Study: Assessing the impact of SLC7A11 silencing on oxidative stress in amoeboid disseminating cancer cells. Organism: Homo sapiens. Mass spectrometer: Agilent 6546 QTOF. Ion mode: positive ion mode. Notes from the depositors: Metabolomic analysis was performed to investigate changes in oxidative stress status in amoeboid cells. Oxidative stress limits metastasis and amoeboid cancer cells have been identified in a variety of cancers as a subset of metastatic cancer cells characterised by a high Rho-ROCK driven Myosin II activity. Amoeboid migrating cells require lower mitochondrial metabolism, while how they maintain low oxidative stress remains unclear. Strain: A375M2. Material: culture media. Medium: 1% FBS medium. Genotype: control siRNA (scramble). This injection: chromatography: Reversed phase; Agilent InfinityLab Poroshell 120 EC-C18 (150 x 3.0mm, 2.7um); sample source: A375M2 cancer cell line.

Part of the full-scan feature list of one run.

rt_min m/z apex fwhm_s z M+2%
0.42 320.850 6.3e3 12 - -
0.43 298.868 2.4e4 15 - -
0.43 204.887 5.2e3 8 - -
0.47 117.930 2.0e4 15 - -
0.47 124.086 1.4e4 31 - -
0.47 174.877 8.8e3 20 - -
0.47 288.840 8.3e3 5 - -
0.48 126.936 1.8e4 14 - -
0.50 252.863 9.7e3 13 - -
0.52 236.898 3.6e4 16 - -
0.52 116.940 3.4e4 23 - -
0.52 450.808 9.3e3 13 - -
0.52 258.880 5.6e3 11 - -
0.52 648.750 5.4e3 12 - -
0.53 218.888 7.5e3 16 - -
0.53 233.890 6.4e3 14 - -
0.53 224.885 5.8e3 17 - -
0.53 304.885 5.6e3 15 - -
0.53 456.824 5.3e3 16 - -
0.53 255.943 5.2e3 20 - -
0.55 101.949 1.7e4 5 - -
0.55 282.891 8.5e3 16 - -
0.55 118.946 8.0e3 16 - -
0.55 225.901 5.4e3 10 - -
0.57 428.826 3.7e4 16 - -
0.57 197.923 6.7e3 13 - -
0.57 206.928 5.5e3 14 - -
0.58 196.915 1.6e4 25 - -
0.58 239.965 1.3e4 18 1 -
0.58 632.785 5.8e3 14 - -
0.58 321.873 5.8e3 8 - -
0.58 109.942 5.6e3 18 - -
0.60 626.767 8.5e3 15 - -
0.60 642.735 6.7e3 15 - -
0.60 314.877 5.1e3 7 - -
0.62 434.842 1.3e4 15 - -
0.62 242.915 6.1e3 13 - -
0.62 205.911 5.5e3 15 - -
0.63 202.923 9.5e3 17 - -
0.63 394.848 6.2e3 16 - -
0.65 604.789 1.6e4 15 - -
0.65 610.805 1.1e4 14 - -
0.65 802.730 1.1e4 12 - -
0.65 410.816 8.9e3 16 - -
0.65 978.694 5.5e3 12 - -
0.67 786.765 8.5e3 17 - -
0.67 626.772 6.0e3 7 - -
0.67 198.917 5.9e3 14 - -
0.68 560.467 6.9e3 10 1 -
0.68 532.436 6.4e3 8 - -
0.68 181.930 5.4e3 23 - -
0.70 121.050 2.6e4 13 - -
0.70 398.872 1.5e4 13 - -
0.70 414.839 1.2e4 15 - -
0.70 418.877 5.9e3 16 - -
0.70 594.834 5.9e3 11 - -
0.72 246.933 1.3e4 12 - -
0.72 766.764 1.1e4 21 - -
0.72 118.085 6.7e3 34 - -
0.73 1138.685 6.5e3 10 1 -
0.75 590.800 1.4e4 14 - -
0.75 574.834 1.3e4 15 - -
0.75 114.090 6.1e3 27 - -
0.75 1314.665 5.2e3 8 - -
0.77 531.404 1.8e4 20 1 -
0.77 750.795 8.4e3 38 - -
0.77 948.750 5.2e3 6 - -
0.78 126.054 1.7e4 48 - -
0.78 358.881 8.7e3 21 - -
0.80 405.844 1.1e4 54 - -
0.80 942.727 9.8e3 22 - -
0.80 926.760 9.3e3 31 - -
0.82 728.816 2.2e4 22 - -
0.82 252.142 1.6e4 76 - -
0.82 923.006 7.4e3 93 - -
0.82 1294.651 6.6e3 31 - -
0.82 1118.714 5.3e3 20 - -
0.85 1080.742 2.3e4 20 1 11
0.85 904.779 2.0e4 18 1 -
0.85 880.820 1.2e4 21 - -
0.85 1118.688 9.9e3 33 - -
0.87 1109.693 7.8e3 20 - -
0.87 1232.745 6.1e3 27 - -
0.87 1644.597 6.0e3 35 1 36
0.87 1446.653 6.0e3 27 - -
0.87 1430.663 5.4e3 10 - -
0.88 918.767 2.5e4 40 1 13
0.88 902.800 2.2e4 32 - -
0.88 933.729 6.9e3 23 - -
0.88 926.776 5.6e3 29 - -
0.90 1078.763 2.3e4 33 - -
0.90 581.806 1.6e4 31 - -
0.90 704.858 1.4e4 24 - -
0.90 1056.783 1.0e4 28 - -
0.90 1606.649 5.2e3 25 - -
0.92 110.939 8.9e3 35 - -
0.92 757.768 7.9e3 16 - -
0.93 1254.727 1.5e4 28 - -
0.93 1102.720 9.1e3 34 - -
0.93 1628.632 5.4e3 36 - -
0.95 726.837 3.0e4 36 1 15
0.95 528.895 2.6e4 24 - -
0.95 1094.730 2.2e4 36 - -
0.95 1270.693 1.1e4 32 - -
0.95 160.964 8.0e3 41 - -
0.95 1278.686 5.9e3 33 - -
0.98 159.963 1.1e4 40 - -
0.98 1452.670 8.2e3 38 1 -
1.00 1292.671 1.8e4 43 1 -
1.00 140.957 7.5e3 40 - -
1.02 1430.689 8.5e3 30 - -
1.02 354.858 5.3e3 89 - -
1.03 1468.635 1.0e4 40 1 26
1.05 1490.612 5.6e3 21 - -
1.07 748.819 1.6e4 60 - -
1.07 1308.639 8.6e3 44 - -
1.07 770.808 5.1e3 17 - -
1.08 1100.743 1.5e4 43 - -
1.10 104.106 5.4e3 46 - -
1.12 1116.708 1.9e4 50 - -
1.12 1276.705 1.2e4 41 1 15
1.12 551.867 6.0e3 45 - -
1.13 1080.767 6.2e3 15 - -
1.15 590.801 8.4e3 106 - -
1.15 391.883 8.2e3 80 - -
1.15 1490.613 6.8e3 36 - -
1.17 1132.675 9.2e3 51 - -
1.17 392.883 7.3e3 86 - -
1.18 394.871 6.5e3 45 - -
1.18 180.939 5.2e3 107 - -
1.20 924.781 1.5e4 49 1 -
1.20 1314.651 7.6e3 47 - -
1.22 940.746 1.8e4 61 - -
1.22 419.085 6.3e3 47 - -
1.25 922.004 3.0e4 99 - -
1.25 356.892 9.2e3 77 - -
1.25 1138.689 8.3e3 48 - -
1.25 1298.694 5.6e3 35 - -
1.27 572.857 2.0e4 67 - -
1.27 956.714 1.2e4 71 - -
1.27 1298.684 5.8e3 39 - -
1.28 375.903 1.1e4 82 - -
1.30 372.869 2.9e4 83 - -
1.30 764.784 2.5e4 76 1 -
1.30 780.769 5.5e3 5 - -
1.33 1122.723 6.3e3 26 1 42
1.38 1154.654 5.4e3 49 - -
1.40 1122.725 5.5e3 18 - -
1.43 962.728 9.8e3 54 1 -
1.45 123.054 6.5e3 84 - -
1.48 396.895 2.4e4 51 - -
1.53 394.872 6.7e3 65 - -
1.53 766.770 5.3e3 45 - -
1.55 946.763 7.9e3 48 - -
1.57 180.929 3.1e4 112 - -
1.57 786.766 1.2e4 65 1 14
1.58 588.823 2.9e4 72 - -
1.60 780.752 1.4e4 71 1 -
1.62 594.837 9.1e3 46 - -
1.65 201.101 5.8e3 62 - -
1.67 200.928 9.5e3 87 - -
1.67 770.800 7.8e3 57 - -
1.67 978.692 7.0e3 55 - -
1.70 418.877 1.0e4 83 - -
1.73 984.708 6.1e3 47 - -
1.75 1176.643 5.8e3 31 - -
1.77 610.804 1.6e4 79 - -
1.78 604.789 1.6e4 87 - -
1.82 808.748 8.5e3 41 - -
1.85 102.942 1.1e4 105 - -
1.85 394.849 8.7e3 79 - -
1.85 594.839 7.8e3 41 - -
1.90 802.730 7.9e3 66 - -
1.94 198.961 7.2e3 25 - -
1.94 120.953 5.5e3 54 - -
1.95 406.852 1.1e4 64 - -
1.97 440.859 6.3e3 58 - -
1.99 236.909 5.1e3 24 - -
2.02 218.938 1.9e4 78 - -
2.04 197.923 6.4e3 65 - -
2.05 202.923 1.6e4 86 - -
2.09 212.879 8.9e3 57 - -
2.12 824.713 5.8e3 39 - -
2.15 626.769 1.0e4 65 - -
2.15 632.786 9.0e3 68 - -
2.19 321.871 6.6e3 26 - -
2.22 818.707 5.7e3 22 - -
2.24 434.843 2.1e4 62 - -
2.30 196.916 1.6e4 70 - -
2.35 214.926 2.1e4 59 - -
2.35 648.750 6.5e3 37 - -
2.37 236.909 6.2e3 24 - -
2.39 304.885 5.2e3 42 - -
2.40 444.799 7.8e3 49 - -
2.40 780.757 6.1e3 6 - -
2.40 786.771 5.7e3 15 - -
2.42 396.897 1.0e4 23 - -
2.42 414.840 8.6e3 86 - -
2.42 182.926 5.7e3 81 - -
2.42 654.768 5.1e3 21 - -
